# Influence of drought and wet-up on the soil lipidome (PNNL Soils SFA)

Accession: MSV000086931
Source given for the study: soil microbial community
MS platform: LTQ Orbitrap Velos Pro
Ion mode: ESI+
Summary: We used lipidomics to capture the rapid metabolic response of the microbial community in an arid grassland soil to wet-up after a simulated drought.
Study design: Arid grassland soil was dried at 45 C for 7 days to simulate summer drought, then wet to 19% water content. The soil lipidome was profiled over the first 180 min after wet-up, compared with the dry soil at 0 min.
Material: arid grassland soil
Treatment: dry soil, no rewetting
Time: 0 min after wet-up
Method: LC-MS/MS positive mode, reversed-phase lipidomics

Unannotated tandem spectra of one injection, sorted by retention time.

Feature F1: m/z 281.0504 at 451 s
#Product m/z	int
264.2946	300
263.1829	999
262.2361	79
253.2445	43
249.0083	66
246.2754	74
245.2000	395
235.1705	48
224.9918	136
221.0701	30
171.0262	41
165.1755	46
161.1798	32
151.1416	43
149.1095	63

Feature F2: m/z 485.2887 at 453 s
#Product m/z	int
467.2983	97
351.1565	469
335.1893	115
333.1610	192
315.1583	42
303.1731	48
285.1123	51
279.1046	50
243.1110	49
187.0106	70
169.0261	175
153.0286	42
151.0396	40
147.0523	109
139.0440	43
133.0525	999
123.0636	31

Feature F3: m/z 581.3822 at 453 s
#Product m/z	int
563.4037	443
562.5049	69
545.3823	64
525.3242	112
513.3544	999
512.5303	70
511.3683	33
497.3686	37
495.3578	119
479.4132	84
457.2249	82
445.2872	110
441.2713	308
427.2411	75
411.1919	45
389.2291	45
377.2208	55
373.1897	41

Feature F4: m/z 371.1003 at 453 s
#Product m/z	int
355.0692	844
339.0356	44
315.1588	53
299.0604	43
285.0088	819
281.0505	141
268.9777	39
266.9985	999
247.0955	57
149.0441	57

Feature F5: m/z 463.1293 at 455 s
#Product m/z	int
446.3521	65
445.3759	999
444.3477	124
435.2947	40
427.3459	120
417.3243	88
407.3209	96
405.2150	35
403.2263	43
395.2015	39
393.3333	58
389.2681	31
379.3297	41
377.1955	31
375.3978	32
361.1836	35
339.0964	41
337.2187	35
327.1492	53

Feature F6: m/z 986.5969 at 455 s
#Product m/z	int
969.5865	360
968.5228	999
958.6523	37
954.6549	34
951.6340	120
950.5109	130
943.7554	42
942.6493	46
932.8926	49
930.5465	35
928.6502	36
927.7162	30
922.6926	33
918.7849	135
915.7625	33
900.7400	51
889.6836	34
849.9819	43
502.4218	35
485.2995	38

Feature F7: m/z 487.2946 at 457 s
#Product m/z	int
469.3564	361
468.4120	216
353.1952	284
352.2342	316
351.1591	98
337.1389	98
336.1876	133
335.1345	140
334.1379	146
333.0853	47
305.1979	42
304.2897	45
286.1113	70
281.1498	44
280.0926	67
244.2423	41
187.0833	64
171.0134	53
170.0769	86
169.0684	131
153.1097	55
151.0945	62
148.0240	76
147.0150	102
139.0366	74
135.0544	170
134.0408	711
133.0396	999

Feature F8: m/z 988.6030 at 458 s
#Product m/z	int
986.8023	915
868.5486	956
858.7166	959
855.9703	914
794.1530	911
624.5179	966
527.9580	797
484.0742	812
453.9706	962
444.1627	919
432.3066	804
393.1295	921
374.8918	999
104.0217	895

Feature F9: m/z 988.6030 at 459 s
#Product m/z	int
979.7888	66
971.6625	405
970.6660	999
969.9908	290
960.6504	48
953.6647	108
952.6564	145
945.8702	53
944.7705	47
934.5813	49
932.6117	37
930.5330	38
920.6368	117
919.6617	36
917.6643	42
912.5392	47
905.6680	36
903.5859	44
875.9749	49
872.3538	34
860.6273	45
852.6932	34
746.4827	94
691.5517	44
627.4248	38
547.0574	34
504.4265	72
503.2210	44

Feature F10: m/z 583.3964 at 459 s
#Product m/z	int
565.4053	543
564.5100	73
547.3689	89
527.3893	42
524.2563	34
523.2499	145
515.3688	999
514.5231	115
513.4509	55
499.3202	36
497.3350	389
481.3487	43
479.3307	42
459.3055	184
447.2921	125
443.2776	44
441.2445	103
431.2507	32
429.3879	53
413.2813	44
391.2107	54
375.2943	71
357.1827	87

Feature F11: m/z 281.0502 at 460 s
#Product m/z	int
264.2840	302
263.1508	999
262.1993	93
253.2087	68
246.3071	41
245.2567	283
225.0819	38
223.0945	35
221.0291	40
211.1156	61
206.2610	42
195.1469	381
185.1447	54
171.1591	74
167.1145	34
161.0698	74
153.0494	54
151.1768	40

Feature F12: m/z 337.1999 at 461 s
#Product m/z	int
319.1948	170
301.2812	53
217.0966	59
189.0540	999
171.0781	470
153.1134	129
149.0433	559
133.0420	963

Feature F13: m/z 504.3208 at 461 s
#Product m/z	int
454.3610	606
445.2656	568
395.9868	335
370.0024	360
356.1731	436
282.1294	770
273.8096	338
262.1226	535
236.1490	829
217.1576	934
208.0847	581
172.8705	301
162.9319	298
152.0002	344
133.1008	999

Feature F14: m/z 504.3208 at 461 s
#Product m/z	int
496.2807	75
494.9058	33
487.3539	904
486.3919	627
472.4508	39
468.4044	34
461.4270	39
460.4311	38
458.3070	43
454.3853	631
448.1475	49
436.3377	42
430.2671	999
429.4370	55
408.4214	31
363.4105	85
356.3847	110
290.3170	40
236.1185	55

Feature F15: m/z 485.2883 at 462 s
#Product m/z	int
467.3140	57
351.1678	469
335.1194	115
333.1582	196
315.1428	45
303.1575	45
285.1000	33
279.0633	47
243.0915	36
186.9885	66
169.0570	173
165.0283	34
153.0702	32
151.1265	49
147.0085	103
139.0031	37
133.0569	999

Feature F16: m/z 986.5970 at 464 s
#Product m/z	int
970.4064	461
969.7836	516
968.8712	950
968.1798	999
953.8961	348
950.6513	435
918.4189	259
917.7186	221
896.8385	337
856.0613	181
824.4266	170
816.7189	536
792.8541	189
762.8129	471
699.6365	137
687.4922	378
682.5814	285
641.2030	188
632.5131	131
627.7062	238
576.5079	312
555.3742	299
523.4082	141
513.6745	227
485.3654	606
458.2429	151
373.6694	348
366.2449	135

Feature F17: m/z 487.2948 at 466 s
#Product m/z	int
470.4639	104
469.3677	175
468.5367	132
353.1923	352
352.2795	303
351.1732	76
337.2719	94
336.2802	68
335.2548	170
334.1915	140
333.2509	56
317.1803	41
316.1859	47
279.2073	45
243.2271	66
188.1257	55
187.0773	63
171.0762	51
170.1113	97
169.0053	110
153.1422	41
148.0343	57
147.1141	101
139.1007	49
135.1051	140
134.0432	669
133.0469	999
123.1040	42

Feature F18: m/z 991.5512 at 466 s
#Product m/z	int
827.1769	113
826.7545	76
686.4478	91
670.0609	74
615.0402	79
507.2690	999
429.7987	88
421.7628	78
410.3050	120
391.6625	75
390.8551	83
369.1807	63
184.8497	72
129.1239	72

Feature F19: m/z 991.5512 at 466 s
#Product m/z	int
974.6007	44
973.6722	232
972.7360	68
955.7467	56
923.5492	32
843.4045	46
507.2756	999

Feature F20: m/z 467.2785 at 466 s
#Product m/z	int
449.3345	281
448.5329	53
431.3986	39
421.3357	39
411.2943	34
399.3239	48
333.1544	178
319.1716	161
317.1991	33
303.1625	70
285.2210	58
281.1583	34
279.1700	62
231.0906	38
213.0890	75
212.2400	41
147.0318	91
133.0469	999

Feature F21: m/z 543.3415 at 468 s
#Product m/z	int
526.2943	33
525.4398	340
524.5948	72
507.5065	78
499.4446	39
487.3586	432
486.3925	999
485.3598	123
475.3654	33
468.4540	37
290.3167	41

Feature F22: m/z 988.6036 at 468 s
#Product m/z	int
971.5633	467
970.6774	999
969.4644	209
961.8425	104
953.6936	99
952.7126	104
951.9442	99
945.7025	129
944.8334	56
942.7404	63
935.4908	191
926.8236	79
920.6548	141
917.6465	113
905.8162	64
899.8340	60
896.7857	53
890.7941	80
887.4183	76
875.9443	95
782.9761	64
776.5986	63
746.6876	91
669.5243	54
648.5635	53
582.2502	63
523.1972	59
504.3210	55

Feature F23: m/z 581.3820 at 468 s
#Product m/z	int
563.4175	346
562.6135	84
545.4003	69
525.3410	80
513.3046	999
511.4219	37
509.3742	62
497.3950	41
495.3680	130
479.3748	70
457.3044	126
445.3830	89
441.3046	181
427.2984	45
411.2266	40
389.2176	72
377.2429	36
373.2025	45
251.0704	62
217.0498	54

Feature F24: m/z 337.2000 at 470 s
#Product m/z	int
319.1815	263
301.2022	55
217.0453	41
201.1215	37
199.1289	33
189.0168	878
170.9729	469
153.0623	146
149.0294	620
132.9974	999
111.0753	34
99.0936	43

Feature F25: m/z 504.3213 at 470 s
#Product m/z	int
496.0844	57
487.2818	999
486.3563	801
485.5099	67
469.4163	108
468.4806	100
451.2985	37
448.3619	67
436.3223	36
430.3145	104
419.3853	31
416.4392	30
363.3790	35
290.2891	61
274.3125	35

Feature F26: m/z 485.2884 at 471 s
#Product m/z	int
467.2549	57
351.0963	458
335.1101	105
333.0999	212
303.0985	47
285.0775	46
279.0666	48
243.0283	44
187.0125	80
168.9991	164
153.0704	30
151.0124	44
147.0848	101
138.9691	43
133.0150	999

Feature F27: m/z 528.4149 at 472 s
#Product m/z	int
511.5647	165
510.4334	187
484.4821	94
480.4519	106
479.5165	32
360.2338	137
359.3371	137
358.2648	48
353.2914	32
283.1582	630
282.1417	999
281.1527	661
197.1112	184
196.1208	577
195.0979	596
167.1884	40
151.1897	46
150.1574	56
149.1667	71
139.0261	61

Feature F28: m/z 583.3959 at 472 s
#Product m/z	int
565.4190	559
564.5046	117
547.4078	101
527.3572	53
523.2767	88
515.3576	999
514.5209	160
513.3258	66
499.3393	44
497.3534	219
495.2850	34
481.3421	62
479.4120	40
459.3077	193
447.3687	92
443.3722	51
441.1997	88
431.2975	99
429.2930	36
413.3947	35
391.2131	52
375.2408	97
363.1754	157
357.2169	59
329.2391	32
307.1411	163
291.1261	46

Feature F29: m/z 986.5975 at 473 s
#Product m/z	int
969.7179	241
968.7913	999
967.8911	93
964.6712	37
956.5006	41
955.6891	41
954.7623	93
951.6446	127
950.7615	160
949.6721	53
943.8736	61
943.0657	44
942.1052	65
941.0018	48
933.8764	49
932.7684	44
930.4724	63
928.6619	45
925.8215	44
919.8212	63
918.5723	169
910.6622	45
908.3207	41
901.0421	55
899.0556	38
848.8007	43
831.1837	47
793.9423	38

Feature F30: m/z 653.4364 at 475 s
#Product m/z	int
644.3260	36
636.4364	79
635.4471	999
634.6914	172
625.3957	229
617.5306	104
597.3569	134
595.3674	751
593.3071	36
585.4355	301
584.4707	35
579.2880	31
577.4639	79
569.3841	59
567.4551	88
565.4141	59
551.4362	63
533.1713	30
529.2903	39
509.3860	45
506.3178	268
499.2349	68
407.2946	71
397.2338	261
393.2142	33
199.0867	43

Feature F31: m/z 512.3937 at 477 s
#Product m/z	int
512.3984	999
495.3701	59
494.3849	249
476.4663	40
468.3737	167
464.3871	154
450.3449	31
444.3501	30
344.1838	464
326.2255	69
267.0846	446
211.0125	984
195.1774	38

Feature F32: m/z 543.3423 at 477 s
#Product m/z	int
526.3425	89
525.3974	999
524.4120	151
507.4484	140
499.3553	44
497.5269	30
489.4348	42
487.3301	201
486.3898	278
485.4160	83
483.4127	50
479.2965	38
475.3277	112
474.4017	38
469.5140	46
459.3018	48
457.3200	38
455.2544	56
441.3735	35
419.2738	48
387.3446	34
368.2613	65
367.3737	52

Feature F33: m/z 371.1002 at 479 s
#Product m/z	int
355.0692	867
339.0385	42
315.1579	51
299.0607	41
285.0088	809
281.0503	110
268.9775	44
266.9984	999
149.0444	54
147.0801	70

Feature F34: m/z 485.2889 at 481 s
#Product m/z	int
467.3353	221
417.1947	54
351.1343	485
335.1415	118
333.1256	153
315.1036	50
303.1031	43
285.1492	52
279.0710	67
243.1083	33
187.0213	67
169.0059	154
153.0714	38
151.0183	48
147.0031	120
138.9854	47
133.0316	999

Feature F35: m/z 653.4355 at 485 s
#Product m/z	int
636.3680	121
635.5514	999
625.5020	259
617.5322	145
597.5178	79
595.4465	270
585.5703	174
584.8670	151
579.2921	43
577.5109	62
569.3964	79
567.5460	135
565.5109	60
551.4847	85
549.2175	45
539.4661	42
529.4011	71
527.4116	52
517.3983	66
511.5836	54
509.4221	49
506.4425	266
499.3774	56
497.4579	44
427.3479	129
407.3069	58
397.3218	165
325.2061	41

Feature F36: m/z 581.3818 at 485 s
#Product m/z	int
525.1795	999
513.3209	49
469.1168	132
457.2581	54
393.0855	297
389.1949	109
373.2002	38
337.0229	132
309.1326	36

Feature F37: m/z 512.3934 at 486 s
#Product m/z	int
512.3970	987
495.2814	88
494.3440	450
476.4499	70
468.3769	245
464.4073	138
450.3990	32
444.2150	51
344.1632	565
326.2302	65
267.0641	465
211.0134	999

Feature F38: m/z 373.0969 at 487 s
#Product m/z	int
373.0951	36
357.0670	999
355.1900	196
341.0346	40
317.1373	72
299.1285	43
287.0062	670
286.0090	89
285.1761	31
285.0088	163
283.0478	87
268.9956	739
267.9995	106
266.9983	222
235.0962	196
217.0866	69
149.0457	46

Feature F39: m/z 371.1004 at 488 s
#Product m/z	int
355.0693	908
339.0387	42
299.0616	36
285.0089	766
281.0505	114
268.9774	34
266.9986	999
149.0447	51

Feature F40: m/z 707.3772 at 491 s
#Product m/z	int
689.4606	593
688.6309	139
671.5139	51
651.3019	244
649.4996	40
639.3549	999
638.5176	102
637.2170	69
623.4372	85
621.3799	82
619.3499	172
605.3007	199
594.4445	79
593.4749	41
583.2191	159
581.2603	99
571.2960	189
567.2191	148
555.2643	99
513.2986	39
499.1653	63
463.3575	34

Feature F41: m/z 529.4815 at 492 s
#Product m/z	int
529.4741	61
512.4219	165
511.3735	999
493.4320	459
475.4247	415
473.3056	39
461.2229	56
445.3197	34
427.2517	34

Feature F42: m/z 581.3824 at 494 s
#Product m/z	int
581.3762	39
525.1797	999
513.3204	67
495.3104	36
469.1172	226
457.2589	53
439.2481	45
427.2472	39
393.0857	493
389.1951	163
373.2004	63
371.1847	66
355.1902	65
337.0231	332
309.1328	75
307.1538	116
305.1379	33
291.1584	92
289.1430	77
287.1277	37
239.0466	59
235.0961	51
147.1167	71
133.1009	37

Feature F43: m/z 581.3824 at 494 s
#Product m/z	int
563.4501	257
562.6270	44
545.3796	39
526.2364	43
525.2267	999
513.3159	515
497.3482	39
495.3871	76
457.3053	87
445.2864	49
441.3196	64

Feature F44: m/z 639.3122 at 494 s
#Product m/z	int
639.3113	131
583.2480	999
582.2444	220
532.4559	32
527.1853	318
526.1821	136
488.4302	65
471.1219	30
444.4037	86
400.3781	51
395.0912	70
394.0889	67
393.0856	45
293.1381	43
279.1225	41

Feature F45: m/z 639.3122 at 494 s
#Product m/z	int
621.4624	167
620.6374	38
611.4592	39
584.0025	31
583.2961	999
582.4138	261
581.4601	90
571.3771	126
555.3227	56
499.3328	33
492.3501	38
488.4798	39
444.4471	44

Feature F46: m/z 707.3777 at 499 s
#Product m/z	int
690.5497	35
689.5335	631
688.7224	156
671.5176	74
651.3254	223
649.4848	55
639.3508	999
637.4726	66
623.3934	74
621.3029	86
619.3737	204
605.3818	234
594.5083	124
593.6674	55
583.3422	157
581.2653	103
571.2927	175
567.3202	140
555.3090	92
513.2582	35
499.2924	62
463.4252	63

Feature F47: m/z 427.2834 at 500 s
#Product m/z	int
409.3174	535
391.3015	94
381.2599	54
371.1830	185
359.2039	271
357.1801	120
303.1220	999
301.1588	34
285.2083	35

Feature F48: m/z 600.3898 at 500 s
#Product m/z	int
583.3582	519
582.3974	938
581.4496	163
565.3683	607
564.6389	143
563.8830	69
547.4308	95
532.3260	184
531.3949	45
521.2869	66
516.4041	60
515.3104	999
514.3473	125
498.3599	58
497.2452	554
495.3298	47
479.1608	51
477.3911	122
476.2563	45
459.2890	115
431.2163	44
427.2747	99
409.2099	203
391.2447	48
345.2516	48
261.1450	126
243.1557	57
215.1299	48

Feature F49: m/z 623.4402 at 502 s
#Product m/z	int
605.4103	354
587.4601	42
567.3113	36
565.4014	999
555.4738	85
547.4336	435
546.7220	59
479.2999	76

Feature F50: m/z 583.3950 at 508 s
#Product m/z	int
565.4100	999
564.5669	246
547.4213	158
527.3830	51
515.3616	698
514.3764	266
513.3810	127
499.3769	91
497.3695	254
481.3470	70
479.3742	51
459.3032	122
458.3251	63
457.2566	35
447.2692	99
443.3416	45
441.3544	44
431.2325	166
429.3257	54
427.2867	38
391.3163	41
379.3065	57
375.2310	113
363.2209	129
361.1531	51
357.2379	39
307.2206	107
291.1501	73

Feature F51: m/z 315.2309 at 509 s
#Product m/z	int
297.2693	825
296.2257	311
283.2163	135
279.2917	72
273.2117	72
269.2736	158
259.1710	383
247.2117	70
245.1038	650
241.1526	769
233.1656	92
231.1433	375
227.1918	226
219.1772	544
217.1912	153
213.1740	112
199.1819	266
191.0770	999
189.1325	126
187.1466	82
185.0539	119
173.1824	121
163.1117	72
161.1042	70
149.1262	229
147.1610	102
145.0806	113
125.1355	146
